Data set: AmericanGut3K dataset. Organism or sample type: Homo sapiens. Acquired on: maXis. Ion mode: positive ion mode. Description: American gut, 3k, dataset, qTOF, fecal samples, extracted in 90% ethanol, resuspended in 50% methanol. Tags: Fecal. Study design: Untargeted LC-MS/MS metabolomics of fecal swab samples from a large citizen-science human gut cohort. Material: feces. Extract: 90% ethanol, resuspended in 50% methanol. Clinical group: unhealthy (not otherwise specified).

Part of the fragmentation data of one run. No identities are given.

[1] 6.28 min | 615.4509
89.0592 ... 5, 133.0859 ... 5, 177.1118 ... 2, 221.1381 ... 1, 227.2005 ... 100, 228.2040 ... 15, 229.2067 ... 2, 419.2234 ... 2, 553.3928 ... 2, 597.4214 ... 14, 598.4243 ... 5, 599.4269 ... 1, 615.4503 ... 15

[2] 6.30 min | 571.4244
89.0592 ... 3, 133.0854 ... 5, 177.1117 ... 2, 227.2005 ... 100, 228.2040 ... 16, 229.2051 ... 1, 375.1984 ... 1, 509.3672 ... 1, 553.3955 ... 17, 554.3986 ... 5, 571.4249 ... 11

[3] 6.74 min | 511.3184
81.0329 ... 2, 85.1025 ... 3, 89.0593 ... 10, 99.0527 ... 3, 115.0734 ... 2, 117.0878 ... 3, 133.0868 ... 4, 134.0901 ... 3, 151.8147 ... 2, 177.1116 ... 10, 188.1016 ... 4, 221.1352 ... 3, 225.1853 ... 3, 227.2006 ... 13, 228.2010 ... 4, 255.2301 ... 90, 256.2352 ... 17, 271.1995 ... 4, 272.2046 ... 3, 327.2010 ... 3, 353.2117 ... 3, 359.2394 ... 3, 395.2326 ... 2, 500.3351 ... 9, 500.8419 ... 3, 501.3148 ... 3, 508.8198 ... 4, 508.8480 ... 8, 509.3393 ... 7, 509.4167 ... 3, 511.3174 ... 100

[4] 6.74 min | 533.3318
89.0600 ... 6, 103.0423 ... 2, 117.0911 ... 2, 133.0844 ... 8, 177.1161 ... 3, 227.2026 ... 9, 228.1986 ... 2, 232.1301 ... 3, 255.1817 ... 2, 255.2319 ... 48, 256.1675 ... 2, 256.2333 ... 12, 257.2380 ... 2, 266.1589 ... 2, 293.2021 ... 2, 307.2607 ... 4, 310.1975 ... 2, 315.2258 ... 2, 333.1914 ... 2, 403.7034 ... 2, 413.3076 ... 3, 417.7377 ... 2, 421.3701 ... 2, 522.3430 ... 8, 522.8353 ... 7, 523.3449 ... 2, 530.3300 ... 3, 530.8563 ... 5, 531.3007 ... 4, 531.3494 ... 24, 531.3824 ... 27, 533.3322 ... 100

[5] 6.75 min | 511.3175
81.0688 ... 1, 87.0419 ... 2, 89.0586 ... 5, 97.1019 ... 1, 109.1021 ... 1, 117.0892 ... 3, 124.0798 ... 2, 133.0846 ... 8, 177.1096 ... 6, 188.1016 ... 3, 210.1207 ... 1, 211.2038 ... 3, 227.2011 ... 22, 228.2012 ... 2, 232.1316 ... 3, 255.2315 ... 44, 256.2349 ... 9, 257.2397 ... 1, 291.2114 ... 1, 293.2006 ... 1, 331.2649 ... 1, 377.2151 ... 1, 389.2625 ... 1, 395.2256 ... 2, 500.3299 ... 2, 500.8281 ... 3, 508.3152 ... 2, 508.8410 ... 4, 509.3450 ... 3, 509.3908 ... 1, 511.3178 ... 100

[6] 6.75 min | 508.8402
89.0582 ... 10, 95.0852 ... 2, 124.0839 ... 5, 133.0871 ... 15, 166.0880 ... 3, 175.1318 ... 3, 177.1099 ... 3, 211.2103 ... 3, 219.1235 ... 2, 221.1394 ... 2, 222.1366 ... 3, 227.2008 ... 32, 228.2025 ... 3, 232.1296 ... 3, 249.1421 ... 2, 254.1415 ... 3, 255.2321 ... 100, 256.2336 ... 21, 257.2372 ... 3, 298.1691 ... 3, 333.1927 ... 2, 362.2213 ... 2, 377.2123 ... 3, 381.7623 ... 2, 447.2738 ... 4, 448.2825 ... 3, 498.3172 ... 2, 500.3304 ... 6, 500.8362 ... 3, 507.2938 ... 15, 508.8442 ... 2

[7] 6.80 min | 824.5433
255.2307 ... 2, 256.2361 ... 3, 595.3289 ... 2, 820.5872 ... 1, 824.5436 ... 100

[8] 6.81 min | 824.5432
255.2305 ... 2, 256.2348 ... 2, 595.3303 ... 2, 820.5920 ... 2, 821.6005 ... 1, 824.5441 ... 100

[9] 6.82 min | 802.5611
89.0591 ... 4, 133.0864 ... 8, 177.1129 ... 4, 255.2319 ... 100, 256.2347 ... 16, 257.2372 ... 3, 265.1636 ... 1, 387.3086 ... 3, 799.5121 ... 1, 802.5612 ... 8

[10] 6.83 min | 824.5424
255.2313 ... 3, 256.2330 ... 2, 595.3308 ... 2, 820.5881 ... 2, 824.5425 ... 100

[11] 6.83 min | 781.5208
551.3036 ... 1, 779.5132 ... 100, 781.5207 ... 11

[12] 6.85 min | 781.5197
551.3046 ... 1, 779.5133 ... 100, 781.5198 ... 10

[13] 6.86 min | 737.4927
507.2787 ... 1, 735.4877 ... 100, 737.4943 ... 11

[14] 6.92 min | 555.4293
89.0587 ... 3, 133.0860 ... 2, 177.1109 ... 2, 255.2319 ... 100, 256.2350 ... 17, 257.2396 ... 2, 537.3992 ... 16, 538.4015 ... 5, 539.4071 ... 1, 555.4288 ... 7

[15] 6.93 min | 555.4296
89.0592 ... 3, 133.0856 ... 3, 177.1121 ... 2, 255.2318 ... 100, 256.2355 ... 19, 257.2381 ... 1, 537.3999 ... 17, 538.4042 ... 5, 539.4089 ... 1, 555.4298 ... 8

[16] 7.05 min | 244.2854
85.0967 ... 26, 86.1021 ... 46, 99.1156 ... 41, 242.2820 ... 100

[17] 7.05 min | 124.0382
79.0522 ... 70, 83.0615 ... 96, 124.0393 ... 100

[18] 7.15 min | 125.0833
83.0577 ... 21, 84.9531 ... 20, 125.0818 ... 100

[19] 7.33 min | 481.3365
81.0686 ... 2, 85.1006 ... 4, 87.0427 ... 3, 89.0598 ... 15, 102.0685 ... 2, 111.0701 ... 2, 123.0200 ... 1, 133.0835 ... 18, 134.0914 ... 3, 141.1720 ... 2, 146.0959 ... 2, 155.0995 ... 3, 166.0911 ... 4, 171.1407 ... 2, 177.1108 ... 12, 189.1117 ... 1, 199.1251 ... 3, 199.1753 ... 3, 221.1349 ... 4, 239.1523 ... 1, 239.2348 ... 5, 266.1629 ... 2, 282.9086 ... 2, 283.0868 ... 2, 283.2220 ... 4, 283.2619 ... 100, 284.2269 ... 2, 284.2695 ... 19, 303.2657 ... 2, 327.2943 ... 2, 437.8582 ... 1, 479.3402 ... 3

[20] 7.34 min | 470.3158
83.0830 ... 5, 87.0539 ... 3, 89.0606 ... 6, 90.0640 ... 3, 95.0802 ... 3, 107.0864 ... 3, 109.1034 ... 6, 123.1205 ... 4, 124.0797 ... 4, 133.0911 ... 9, 134.0868 ... 4, 139.1467 ... 4, 166.0882 ... 6, 177.1128 ... 14, 188.1027 ... 3, 239.2373 ... 5, 254.1381 ... 3, 277.0708 ... 3, 283.0452 ... 3, 283.1775 ... 3, 283.2611 ... 100, 284.2636 ... 11, 315.1674 ... 3, 329.2431 ... 3, 329.7274 ... 4, 330.1967 ... 3, 345.1925 ... 3, 351.2017 ... 5, 372.3914 ... 3, 377.2083 ... 5, 408.2960 ... 4, 415.3439 ... 3, 467.5444 ... 4, 467.8299 ... 3, 470.3199 ... 18

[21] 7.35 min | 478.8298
81.0691 ... 4, 85.0996 ... 2, 87.0426 ... 6, 89.0584 ... 10, 98.9799 ... 3, 102.0683 ... 3, 111.0726 ... 2, 123.1190 ... 3, 131.0931 ... 2, 133.0867 ... 17, 166.0886 ... 2, 171.1425 ... 2, 175.0931 ... 3, 177.1107 ... 8, 188.1015 ... 5, 199.1286 ... 4, 221.1455 ... 5, 221.2233 ... 3, 228.1506 ... 2, 232.1276 ... 2, 239.2363 ... 6, 243.1461 ... 2, 283.2632 ... 100, 284.2665 ... 20, 351.1953 ... 2, 351.7363 ... 2, 353.1876 ... 2, 377.2119 ... 2, 393.2211 ... 2, 470.3037 ... 2, 470.3414 ... 4, 477.3219 ... 3

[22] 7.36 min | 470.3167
83.0818 ... 3, 85.0657 ... 3, 85.0994 ... 3, 87.0395 ... 4, 89.0579 ... 10, 95.0899 ... 3, 97.1004 ... 5, 98.1140 ... 3, 99.1157 ... 2, 137.1269 ... 3, 155.1821 ... 2, 166.0930 ... 9, 171.1072 ... 3, 175.0924 ... 3, 177.1127 ... 5, 188.1049 ... 5, 210.1105 ... 5, 232.1341 ... 5, 239.2381 ... 6, 240.2388 ... 3, 242.2903 ... 3, 243.1535 ... 3, 283.2642 ... 100, 284.2659 ... 13, 298.6735 ... 5, 377.2210 ... 3, 378.2026 ... 4, 381.3148 ... 3, 403.0527 ... 3, 421.3499 ... 2, 429.2515 ... 2, 453.3307 ... 4, 467.2999 ... 4, 467.5349 ... 4, 468.3571 ... 3, 470.3152 ... 11

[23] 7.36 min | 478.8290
85.0991 ... 4, 86.1068 ... 3, 89.0600 ... 10, 90.0637 ... 2, 95.0859 ... 4, 109.1024 ... 3, 124.0822 ... 2, 133.0838 ... 9, 166.0873 ... 4, 175.0990 ... 3, 179.1117 ... 2, 188.1066 ... 4, 199.1189 ... 2, 232.1289 ... 2, 239.2344 ... 7, 240.2418 ... 2, 273.2233 ... 3, 276.1559 ... 2, 283.2623 ... 100, 284.2690 ... 18, 285.2702 ... 3, 340.6718 ... 2, 349.1782 ... 2, 373.2570 ... 2, 376.8640 ... 3, 443.2699 ... 2, 470.3081 ... 4, 470.8101 ... 4, 473.2280 ... 2

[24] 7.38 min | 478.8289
81.0317 ... 6, 89.0594 ... 20, 102.0644 ... 6, 131.0670 ... 5, 133.0856 ... 31, 139.1458 ... 4, 144.0778 ... 5, 147.9773 ... 9, 153.1216 ... 5, 155.1038 ... 8, 166.0853 ... 9, 171.1405 ... 6, 173.0199 ... 8, 225.1640 ... 6, 239.2375 ... 8, 254.7289 ... 5, 255.2263 ... 6, 282.9805 ... 7, 283.1762 ... 7, 283.2639 ... 100, 284.2683 ... 22, 299.2914 ... 5, 324.8678 ... 5, 350.1771 ... 7, 351.1894 ... 7, 371.2327 ... 5, 448.2970 ... 5

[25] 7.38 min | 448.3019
81.0721 ... 6, 89.0548 ... 4, 98.9795 ... 8, 105.0690 ... 4, 109.1016 ... 22, 125.1324 ... 5, 153.0893 ... 6, 166.0849 ... 4, 171.1387 ... 4, 183.1740 ... 6, 221.1210 ... 5, 221.1392 ... 4, 221.2152 ... 4, 222.0150 ... 3, 234.8678 ... 6, 239.1458 ... 4, 239.2335 ... 4, 239.2606 ... 7, 240.2495 ... 3, 257.1676 ... 5, 283.1813 ... 4, 283.2640 ... 100, 284.2760 ... 11, 305.9085 ... 6, 340.3646 ... 5, 377.3202 ... 5, 421.2176 ... 3, 446.2231 ... 3

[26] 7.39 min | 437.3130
80.9377 ... 5, 83.0854 ... 5, 88.9510 ... 8, 89.0594 ... 28, 93.0655 ... 4, 95.0877 ... 5, 98.9826 ... 5, 102.0677 ... 4, 107.0687 ... 7, 109.1056 ... 6, 123.1197 ... 4, 130.0887 ... 6, 133.0844 ... 37, 163.1453 ... 5, 177.1085 ... 8, 178.1129 ... 4, 179.1045 ... 6, 199.1251 ... 5, 199.1656 ... 4, 219.1230 ... 4, 221.1341 ... 8, 239.2367 ... 25, 240.2403 ... 4, 254.2322 ... 4, 265.1635 ... 4, 283.2636 ... 100, 284.2678 ... 22, 285.2544 ... 4, 293.2754 ... 4, 352.1475 ... 4, 353.2199 ... 7, 365.0055 ... 4, 371.3064 ... 4, 377.2745 ... 10, 417.2750 ... 4, 435.3198 ... 5

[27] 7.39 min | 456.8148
81.0724 ... 10, 85.1016 ... 8, 89.0581 ... 35, 96.0888 ... 12, 133.0847 ... 8, 144.0615 ... 8, 146.0941 ... 12, 147.1135 ... 8, 165.0924 ... 10, 165.1617 ... 8, 177.1132 ... 22, 177.1491 ... 9, 185.1644 ... 7, 205.1577 ... 9, 210.1107 ... 12, 217.0800 ... 10, 229.2050 ... 9, 239.2397 ... 8, 240.2437 ... 10, 253.1665 ... 9, 283.2656 ... 100, 284.2430 ... 6, 284.2764 ... 10, 295.2280 ... 8, 307.2508 ... 11, 336.3229 ... 12, 393.2832 ... 13, 408.9255 ... 7, 409.3362 ... 7, 443.2690 ... 8, 448.7847 ... 9, 455.3013 ... 14

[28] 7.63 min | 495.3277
83.0567 ... 3, 87.0443 ... 4, 89.0614 ... 6, 133.0869 ... 11, 155.0956 ... 6, 175.0866 ... 7, 175.1415 ... 3, 177.1077 ... 9, 178.1142 ... 7, 199.1200 ... 6, 213.0462 ... 4, 233.1750 ... 4, 271.2539 ... 4, 283.2644 ... 51, 284.2704 ... 17, 302.8249 ... 5, 311.2573 ... 7, 316.2399 ... 3, 377.2090 ... 6, 381.1790 ... 3, 387.3955 ... 3, 435.2998 ... 3, 437.3391 ... 8, 460.3635 ... 5, 463.3532 ... 3, 477.3787 ... 12, 489.8003 ... 3, 493.3302 ... 4, 495.3298 ... 100

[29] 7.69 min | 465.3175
85.1011 ... 5, 89.0590 ... 10, 128.0169 ... 3, 135.1179 ... 5, 137.0914 ... 5, 151.0926 ... 4, 157.1011 ... 4, 157.1155 ... 5, 165.1572 ... 4, 179.1100 ... 4, 205.8867 ... 4, 224.0530 ... 4, 229.0144 ... 3, 239.1462 ... 7, 262.0892 ... 4, 263.2708 ... 5, 283.2684 ... 6, 299.0472 ... 5, 310.1908 ... 4, 329.1858 ... 6, 341.1255 ... 3, 343.2888 ... 4, 345.2215 ... 3, 355.1349 ... 5, 366.3253 ... 5, 372.1116 ... 7, 405.2949 ... 8, 406.3043 ... 3, 407.2426 ... 5, 421.2188 ... 5, 428.3490 ... 4, 455.3347 ... 4, 463.1209 ... 4, 463.2978 ... 7, 465.3226 ... 100

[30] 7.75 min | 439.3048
79.0555 ... 6, 87.0422 ... 6, 89.0594 ... 5, 95.0855 ... 5, 97.1028 ... 5, 163.1128 ... 9, 165.1604 ... 7, 179.1788 ... 6, 200.8245 ... 6, 227.2055 ... 6, 282.8172 ... 5, 295.1263 ... 4, 299.3029 ... 5, 317.2095 ... 5, 323.2928 ... 6, 397.1662 ... 8, 418.3424 ... 4, 436.3806 ... 5, 437.1978 ... 20, 437.3217 ... 100, 439.3011 ... 53
